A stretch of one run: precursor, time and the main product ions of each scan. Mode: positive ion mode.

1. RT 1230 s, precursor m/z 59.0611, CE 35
57.910=5
57.913=5
58.066=7
59.061=999

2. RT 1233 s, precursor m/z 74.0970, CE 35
56.050=13
57.034=12
57.314=11
57.859=14
57.955=12
60.064=10
60.160=13
60.178=10
60.180=13
64.951=11
74.097=999

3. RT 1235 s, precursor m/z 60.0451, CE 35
59.061=999
59.783=10
60.045=173
60.056=108
60.064=39
60.082=25

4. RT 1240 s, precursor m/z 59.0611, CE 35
59.061=999

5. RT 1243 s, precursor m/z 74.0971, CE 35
54.506=10
55.882=12
55.895=11
56.050=17
57.034=14
57.920=11
60.139=11
62.386=12
62.538=11
62.982=9
70.423=10
74.097=999

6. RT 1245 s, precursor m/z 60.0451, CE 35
51.937=38
60.045=999

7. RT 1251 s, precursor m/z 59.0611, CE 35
58.066=10
59.036=6
59.061=999
59.087=5

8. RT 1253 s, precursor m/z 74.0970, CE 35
50.347=13
51.868=11
51.939=12
53.796=11
53.809=13
55.657=13
55.688=14
56.050=23
57.356=11
57.752=12
60.111=12
61.533=10
62.416=13
64.848=11
67.300=11
70.280=12
71.663=11
74.097=999

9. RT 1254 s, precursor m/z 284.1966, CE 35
56.046=368
59.929=366
67.886=404
67.991=400
67.993=496
76.994=486
101.082=312
133.943=390
140.969=463
209.129=649
239.139=999
250.901=402

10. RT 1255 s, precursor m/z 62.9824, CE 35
59.886=341
62.982=999

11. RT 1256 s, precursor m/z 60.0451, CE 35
59.061=999
60.045=181
60.056=124
60.064=44
60.082=25

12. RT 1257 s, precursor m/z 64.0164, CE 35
56.621=738
59.699=667
59.754=875
59.777=999
59.900=739

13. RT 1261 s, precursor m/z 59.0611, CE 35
51.801=144
53.822=145
57.120=161
59.061=999

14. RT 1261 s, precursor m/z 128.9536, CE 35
57.959=875
62.037=999
73.976=766
93.124=849
120.934=762
121.063=773

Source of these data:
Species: Bacteroides thetaiotaomicron
Mass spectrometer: Thermo Q-Exactive HF
Time: 24 h
Strain: ATCC 29148
Method: HILIC-HRMS
Treatment: 13C-labelled inulin tracer
Material: microbial cells
This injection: sample source: Bacteroides thetaiotaomicron cells
Study: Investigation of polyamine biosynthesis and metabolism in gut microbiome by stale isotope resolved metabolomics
